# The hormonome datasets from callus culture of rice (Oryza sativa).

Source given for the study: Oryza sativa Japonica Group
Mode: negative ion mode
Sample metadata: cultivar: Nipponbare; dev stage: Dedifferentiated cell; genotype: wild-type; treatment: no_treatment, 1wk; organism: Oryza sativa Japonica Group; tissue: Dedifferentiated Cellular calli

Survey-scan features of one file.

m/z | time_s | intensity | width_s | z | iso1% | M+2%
214.080 | 1000 | 1.1e3 | 4 | - | - | -
209.014 | 1000 | 9.5e2 | 2 | - | - | -
209.101 | 1000 | 1.7e3 | 16 | - | - | -
208.940 | 1002 | 3.1e3 | 23 | - | - | -
214.153 | 1002 | 3.3e3 | 17 | - | - | -
209.020 | 1003 | 9.6e2 | 2 | - | - | -
214.124 | 1004 | 2.4e3 | 5 | - | - | -
214.003 | 1006 | 2.2e3 | 18 | - | - | -
209.014 | 1007 | 7.3e2 | 2 | - | - | -
214.080 | 1009 | 1.3e3 | 8 | - | - | -
209.020 | 1012 | 9.5e2 | 2 | - | - | -
214.003 | 1014 | 2.1e3 | 8 | - | - | -
209.013 | 1015 | 1.3e3 | 4 | - | - | -
209.155 | 1016 | 9.0e3 | 7 | - | - | -
214.080 | 1016 | 1.4e3 | 7 | - | - | -
208.985 | 1018 | 1.7e3 | 3 | - | - | -
209.101 | 1019 | 1.0e3 | 5 | - | - | -
331.204 | 1022 | 5.3e3 | 17 | - | - | -
331.192 | 1023 | 2.2e3 | 3 | - | - | -
333.110 | 1023 | 2.1e3 | 10 | - | - | -
331.059 | 1023 | 1.6e3 | 4 | - | - | -
333.183 | 1024 | 7.2e3 | 8 | - | - | -
331.071 | 1024 | 3.3e3 | 6 | - | - | -
333.255 | 1028 | 2.6e3 | 6 | - | - | -
331.240 | 1029 | 1.0e5 | 6 | - | - | -
333.208 | 1031 | 2.9e3 | 10 | - | - | -
331.168 | 1032 | 3.9e3 | 16 | - | - | -
333.171 | 1033 | 2.4e4 | 9 | - | - | -
331.131 | 1033 | 4.9e3 | 10 | - | - | -
331.157 | 1035 | 5.1e3 | 18 | - | - | -
333.111 | 1037 | 2.2e3 | 8 | - | - | -
331.249 | 1037 | 3.5e5 | 5 | - | - | -
333.255 | 1038 | 1.0e4 | 5 | - | - | -
333.147 | 1039 | 9.2e3 | 20 | - | - | -
333.192 | 1043 | 1.5e5 | 6 | - | - | -
331.000 | 1044 | 1.7e4 | 29 | - | - | -
333.111 | 1045 | 2.2e3 | 3 | - | - | -
333.208 | 1046 | 2.1e3 | 3 | - | - | -
333.147 | 1047 | 3.0e3 | 4 | - | - | -
333.022 | 1048 | 1.6e3 | 2 | - | - | -
333.219 | 1048 | 5.9e3 | 8 | - | - | -
331.214 | 1049 | 2.4e5 | 7 | - | - | -
333.031 | 1049 | 6.3e3 | 7 | - | - | -
333.120 | 1049 | 4.2e3 | 32 | - | - | -
331.240 | 1050 | 9.6e6 | 9 | - | - | -
333.245 | 1051 | 6.9e4 | 9 | - | - | -
333.138 | 1052 | 3.5e4 | 9 | - | - | -
331.140 | 1053 | 2.2e4 | 13 | - | - | -
333.192 | 1054 | 3.5e5 | 6 | - | - | -
333.256 | 1056 | 3.1e3 | 5 | - | - | -
331.160 | 1056 | 3.3e4 | 6 | - | - | -
331.192 | 1056 | 6.3e3 | 2 | - | - | -
333.111 | 1057 | 2.7e3 | 4 | - | - | -
333.100 | 1058 | 2.3e3 | 14 | - | - | -
331.121 | 1058 | 4.6e3 | 6 | - | - | -
331.193 | 1058 | 3.7e3 | 2 | - | - | -
333.077 | 1058 | 1.5e4 | 6 | - | - | -
331.062 | 1058 | 1.3e4 | 5 | - | - | -
331.131 | 1059 | 3.0e3 | 3 | - | - | -
333.245 | 1062 | 4.1e4 | 6 | - | - | -
331.240 | 1062 | 5.2e6 | 6 | - | - | -
333.022 | 1063 | 2.0e3 | 6 | - | - | -
333.208 | 1065 | 3.4e3 | 12 | - | - | -
331.121 | 1066 | 4.7e3 | 3 | - | - | -
333.229 | 1067 | 3.5e3 | 9 | - | - | -
331.152 | 1067 | 2.0e4 | 6 | - | - | -
331.104 | 1068 | 2.8e3 | 3 | - | - | -
331.256 | 1071 | 1.4e4 | 4 | - | - | -
331.223 | 1071 | 1.1e4 | 6 | - | - | -
333.101 | 1072 | 1.8e3 | 4 | - | - | -
333.182 | 1073 | 4.7e3 | 9 | - | - | -
331.177 | 1075 | 1.2e5 | 15 | - | - | -
333.110 | 1075 | 1.6e3 | 2 | - | - | -
331.095 | 1078 | 1.4e3 | 3 | - | - | -
333.100 | 1079 | 2.4e3 | 4 | - | - | -
333.077 | 1079 | 1.9e4 | 9 | - | - | -
331.062 | 1079 | 1.6e4 | 8 | - | - | -
333.168 | 1081 | 2.4e6 | 6 | - | - | -
331.249 | 1081 | 7.8e4 | 7 | - | - | -
331.156 | 1084 | 1.4e4 | 8 | - | - | -
333.219 | 1087 | 5.1e3 | 8 | - | - | -
333.101 | 1090 | 4.8e3 | 5 | - | - | -
331.249 | 1092 | 2.3e5 | 6 | - | - | -
333.255 | 1092 | 6.6e3 | 5 | - | - | -
333.208 | 1093 | 2.0e4 | 6 | - | - | -
333.192 | 1095 | 4.0e4 | 10 | - | - | -
333.219 | 1097 | 2.4e3 | 7 | - | - | -
333.120 | 1098 | 3.9e3 | 28 | - | - | -
331.123 | 1098 | 2.4e4 | 6 | - | - | -
333.156 | 1100 | 8.9e3 | 23 | - | - | -
333.111 | 1101 | 2.3e3 | 4 | - | - | -
331.156 | 1102 | 1.5e4 | 9 | - | - | -
331.203 | 1102 | 7.5e3 | 11 | - | - | -
333.076 | 1103 | 2.0e3 | 3 | - | - | -
333.099 | 1103 | 1.4e3 | 3 | - | - | -
331.240 | 1104 | 5.1e4 | 8 | - | - | -
333.229 | 1105 | 5.1e3 | 10 | - | - | -
333.256 | 1105 | 1.5e3 | 2 | - | - | -
333.219 | 1108 | 1.7e3 | 5 | - | - | -
333.208 | 1108 | 2.2e3 | 9 | - | - | -
331.167 | 1109 | 3.5e3 | 9 | - | - | -
331.131 | 1109 | 2.7e3 | 6 | - | - | -
322.203 | 1111 | 2.4e5 | 4 | - | - | -
322.130 | 1113 | 6.5e4 | 7 | - | - | -
328.222 | 1115 | 9.8e5 | 10 | - | - | -
322.151 | 1116 | 2.3e3 | 8 | - | - | -
322.211 | 1120 | 1.4e3 | 2 | - | - | -
328.177 | 1121 | 1.1e4 | 12 | - | - | -
322.094 | 1121 | 1.3e3 | 3 | - | - | -
328.121 | 1122 | 2.9e3 | 8 | - | - | -
322.139 | 1122 | 2.3e3 | 4 | - | - | -
322.151 | 1124 | 1.5e3 | 2 | - | - | -
328.248 | 1124 | 2.4e3 | 3 | - | - | -
328.167 | 1125 | 1.9e3 | 2 | - | - | -
322.186 | 1127 | 1.4e3 | 5 | - | - | -
328.157 | 1127 | 2.1e3 | 3 | - | - | -
328.140 | 1129 | 5.5e3 | 28 | - | - | -
322.166 | 1129 | 2.3e4 | 9 | - | - | -
322.130 | 1129 | 4.3e4 | 8 | - | - | -
328.242 | 1131 | 4.7e3 | 3 | - | - | -
328.121 | 1133 | 2.8e3 | 7 | - | - | -
322.151 | 1134 | 2.3e3 | 2 | - | - | -
322.094 | 1134 | 1.7e3 | 2 | - | - | -
322.138 | 1134 | 1.4e3 | 4 | - | - | -
322.187 | 1136 | 4.3e3 | 8 | - | - | -
328.248 | 1139 | 2.2e3 | 4 | - | - | -
322.203 | 1142 | 6.8e4 | 6 | - | - | -
328.149 | 1144 | 3.5e3 | 15 | - | - | -
322.130 | 1148 | 7.4e4 | 8 | - | - | -
328.248 | 1150 | 3.4e3 | 9 | - | - | -
328.120 | 1151 | 3.5e3 | 4 | - | - | -
328.158 | 1151 | 1.8e3 | 4 | - | - | -
328.242 | 1151 | 6.1e3 | 3 | - | - | -
322.151 | 1152 | 2.0e3 | 4 | - | - | -
328.201 | 1155 | 7.7e3 | 12 | - | - | -
328.222 | 1157 | 1.2e6 | 13 | - | - | -
322.151 | 1161 | 1.8e3 | 4 | - | - | -
322.211 | 1162 | 1.4e3 | 5 | - | - | -
322.094 | 1166 | 2.1e3 | 6 | - | - | -
328.123 | 1168 | 4.9e4 | 6 | - | - | -
322.130 | 1170 | 4.4e4 | 8 | - | - | -
322.175 | 1170 | 2.1e4 | 18 | - | - | -
322.167 | 1172 | 3.6e4 | 7 | - | - | -
328.223 | 1174 | 6.3e6 | 6 | - | - | -
322.203 | 1174 | 5.9e5 | 8 | - | - | -
322.094 | 1181 | 2.9e3 | 4 | - | - | -
328.123 | 1181 | 9.8e4 | 7 | - | - | -
328.177 | 1183 | 5.9e3 | 6 | - | - | -
328.242 | 1184 | 7.5e3 | 8 | - | - | -
322.109 | 1185 | 2.4e3 | 5 | - | - | -
328.202 | 1185 | 7.9e3 | 6 | - | - | -
328.238 | 1185 | 6.4e3 | 6 | - | - | -
328.249 | 1189 | 3.7e3 | 12 | - | - | -
322.175 | 1191 | 1.8e4 | 9 | - | - | -
322.094 | 1192 | 1.8e3 | 2 | - | - | -
328.157 | 1192 | 1.9e3 | 2 | - | - | -
328.149 | 1195 | 2.6e3 | 2 | - | - | -
322.187 | 1198 | 2.3e3 | 7 | - | - | -
322.211 | 1199 | 4.8e3 | 8 | - | - | -
328.158 | 1199 | 1.7e3 | 2 | - | - | -
322.166 | 1201 | 1.8e4 | 7 | - | - | -
328.168 | 1203 | 1.4e3 | 5 | - | - | -
328.149 | 1204 | 4.2e3 | 9 | - | - | -
322.137 | 1205 | 1.9e4 | 7 | - | - | -
328.123 | 1206 | 3.2e4 | 8 | - | - | -
328.248 | 1209 | 1.9e3 | 4 | - | - | -
322.259 | 1211 | 2.9e3 | 5 | - | - | -
328.140 | 1211 | 1.0e4 | 9 | - | - | -
328.167 | 1212 | 1.4e3 | 4 | - | - | -
322.188 | 1214 | 1.5e4 | 6 | - | - | -
328.104 | 1215 | 1.0e3 | 2 | - | - | -
322.094 | 1216 | 1.9e3 | 3 | - | - | -
322.151 | 1221 | 1.7e3 | 3 | - | - | -
328.249 | 1222 | 2.4e3 | 8 | - | - | -
328.248 | 1224 | 1.5e3 | 3 | - | - | -
